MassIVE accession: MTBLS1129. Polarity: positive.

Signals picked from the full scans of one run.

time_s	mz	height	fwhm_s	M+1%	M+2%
158	456.848	7.4e3	2	-	-
158	475.989	6.8e3	2	-	-
158	456.648	6.7e3	2	-	-
158	508.772	5.7e3	2	39	-
158	507.944	7.2e3	2	-	-
158	733.845	5.8e3	2	74	-
158	609.313	5.7e3	3	-	-
159	279.092	8.1e3	7	-	-
159	366.903	2.0e4	2	62	-
159	350.112	1.1e4	2	-	-
159	190.089	1.0e4	2	-	-
159	549.845	7.4e3	2	59	-
159	392.201	6.2e3	1	-	-
160	393.209	4.0e4	2	16	-
160	388.253	2.9e4	2	19	-
160	371.226	1.8e4	2	16	-
160	458.256	1.1e4	3	51	-
160	432.533	6.6e3	1	88	-
160	453.741	6.6e3	2	-	-
160	695.993	6.2e3	2	117	-
160	449.938	5.9e3	3	-	-
160	494.275	2.5e4	2	-	-
160	494.022	2.3e4	2	62	-
160	658.357	1.2e4	2	100	-
160	123.040	1.1e4	128	-	-
160	494.777	7.3e3	2	-	-
161	417.450	1.7e4	2	-	-
161	556.265	1.1e4	2	72	-
161	605.308	9.5e3	3	61	-
161	215.125	7.2e3	3	-	-
161	414.740	6.8e3	3	54	-
161	543.614	6.1e4	2	88	-
161	617.361	5.3e4	2	25	6
161	272.186	1.6e4	2	-	-
161	417.704	1.2e4	2	-	-
161	814.915	1.1e4	2	84	-
161	328.156	1.1e4	2	-	-
161	147.091	1.1e4	4	-	-
161	409.219	7.9e3	2	-	-
161	537.611	5.8e3	2	97	-
162	777.887	1.6e4	2	49	-
162	778.129	1.5e4	2	-	-
162	777.636	8.9e3	2	-	-
162	506.624	8.1e3	3	98	-
162	766.360	6.0e3	2	-	-
162	758.972	2.8e4	2	-	-
162	758.772	2.4e4	2	13	-
162	759.173	2.2e4	2	-	-
162	437.869	1.4e4	2	-	-
162	948.462	1.4e4	2	-	-
162	948.212	1.2e4	2	91	-
162	758.573	1.1e4	2	77	-
162	438.197	9.5e3	2	48	-
162	393.758	8.4e3	2	-	-
162	413.239	7.7e3	2	53	-
162	948.959	7.0e3	2	-	-
162	413.486	6.7e3	2	-	-
162	766.563	6.6e3	2	-	-
162	550.645	6.0e3	2	113	-
163	279.096	1.0e4	6	-	-
163	486.592	7.8e3	3	47	-
163	587.320	6.6e3	2	64	-
163	541.224	3.8e4	2	20	7
163	516.306	9.8e3	2	55	-
163	486.753	7.1e3	2	-	-
163	583.699	7.1e3	2	-	-
163	583.905	6.2e3	2	-	-
163	640.328	5.8e3	3	70	-
164	405.174	3.7e4	2	16	-
164	578.804	2.8e4	2	60	-
164	506.268	8.3e3	3	45	-
164	403.210	7.3e3	3	46	-
164	651.595	6.5e3	2	-	-
164	491.932	6.5e4	2	75	-
164	737.390	2.5e4	2	74	-
164	504.581	1.5e4	2	70	-
164	394.876	9.8e3	2	74	-
164	320.726	9.6e3	2	45	-
164	378.687	6.5e3	2	48	-
164	409.182	5.9e3	2	-	-
164	492.599	1.7e4	2	-	-
164	530.307	8.9e3	2	57	-
164	353.875	8.2e3	2	71	-
164	492.932	6.2e3	2	-	-
165	413.882	1.9e4	2	64	-
165	478.485	8.7e3	2	-	-
165	499.264	8.0e3	2	-	-
165	587.309	6.6e3	2	-	-
165	431.248	2.1e4	2	-	-
165	574.324	2.0e4	2	83	-
165	400.585	2.0e4	2	57	-
165	430.998	1.9e4	1	39	-
165	538.528	1.0e4	2	69	-
165	538.783	9.6e3	2	34	-
165	498.936	8.8e3	2	-	-
165	484.257	8.5e3	3	78	-
165	478.492	8.1e3	3	-	-
165	456.685	7.3e3	2	-	-
165	874.411	6.0e3	2	45	-
165	860.977	5.6e3	1	94	-
165	437.235	3.4e4	2	19	-
165	415.255	1.2e4	2	-	-
165	300.198	1.2e4	2	32	-
165	600.380	1.1e4	2	50	-
165	478.239	9.2e3	3	69	-
165	538.536	8.2e3	2	85	-
165	378.164	6.0e3	3	-	-
166	343.541	3.9e4	2	64	-
166	432.277	3.4e4	2	-	-
166	599.389	2.6e4	2	-	-
166	514.802	1.6e4	2	57	-
166	263.138	1.0e4	2	-	-
166	525.671	8.6e3	2	-	-
166	657.081	7.9e3	2	53	-
166	526.272	7.1e3	2	-	-
166	656.835	5.6e3	2	121	-
166	507.935	1.4e4	2	79	-
166	525.867	1.3e4	2	-	-
166	381.206	1.0e4	2	42	-
166	381.456	9.7e3	2	-	-
166	343.128	8.4e3	2	-	-
166	657.327	6.7e3	2	-	-
167	397.228	2.6e4	2	48	-
167	582.524	6.3e3	2	-	-
167	248.220	1.5e4	2	-	-
167	492.651	8.3e3	2	-	-
167	495.766	8.1e3	2	-	-
167	456.240	7.9e3	3	-	-
167	492.451	5.8e3	2	-	-
167	663.885	4.2e4	2	65	-
167	455.574	1.7e4	2	71	-
167	443.926	8.3e3	2	45	-
167	682.858	6.1e3	2	82	-
167	674.874	6.1e3	3	-	-
167	420.763	1.3e4	3	50	-
168	481.746	1.3e4	2	-	-
168	481.495	1.3e4	2	60	-
168	476.561	7.7e3	2	-	-
168	609.298	7.6e3	3	-	-
168	447.599	1.6e4	2	79	-
168	670.895	8.8e3	2	71	-
168	462.255	1.2e4	2	-	-
168	472.775	8.6e3	2	62	-
168	156.043	7.3e3	2	-	-
169	505.523	6.3e3	3	33	-
169	711.305	5.8e3	2	75	-
169	578.644	1.1e4	2	62	-
169	433.984	6.0e3	3	-	-
169	578.302	1.0e4	2	-	-
170	521.783	3.8e4	2	52	-
170	447.229	7.4e3	2	-	-
170	513.298	5.9e3	2	-	-
170	482.256	6.5e3	2	-	-
170	476.305	3.1e4	2	-	-
170	481.260	2.3e4	2	24	-
171	596.312	6.0e3	3	-	-
171	461.198	1.8e4	2	-	-
171	307.482	1.5e4	3	26	-
171	645.311	7.6e3	1	-	-
171	432.000	7.0e3	3	26	-
171	376.562	5.9e3	2	69	-
171	454.245	5.6e3	2	83	-
172	565.601	1.4e4	2	81	-
172	419.185	8.7e3	2	-	-
172	590.303	7.0e3	2	-	-
172	439.160	1.5e4	2	-	-
172	565.313	8.6e3	2	71	-
172	517.504	7.0e3	2	-	-
172	501.604	3.7e4	2	82	-
172	552.782	1.2e4	2	-	-
172	393.955	1.0e4	2	-	-
172	751.898	9.6e3	2	97	-
172	552.532	8.4e3	2	90	-
172	785.389	8.0e3	3	78	-
172	514.252	6.2e3	1	85	-
172	758.895	5.9e3	2	51	-
173	523.935	3.8e4	2	99	-
173	539.784	8.2e3	4	69	-
173	402.940	7.4e3	2	-	-
173	402.686	7.1e3	3	53	-
173	474.912	6.7e3	2	104	-
173	516.311	2.4e4	2	-	-
173	360.186	1.0e4	3	60	-
173	508.310	6.9e3	2	53	-
173	339.210	6.1e3	2	-	-
173	360.526	5.7e3	2	-	-
173	577.554	8.9e3	2	53	-
173	637.865	7.2e3	2	80	-
173	577.305	6.9e3	2	-	-
173	577.800	6.1e3	2	-	-
174	681.379	1.7e4	2	80	-
174	462.743	1.7e4	2	44	-
174	461.747	7.2e3	3	59	-
174	703.365	7.0e3	3	76	-
174	445.263	6.1e3	2	-	-
174	692.367	5.9e3	2	83	-
174	239.966	5.6e3	19	-	-
175	520.332	2.7e4	2	-	-
175	525.286	2.0e4	2	-	-
175	445.256	5.7e3	3	-	-
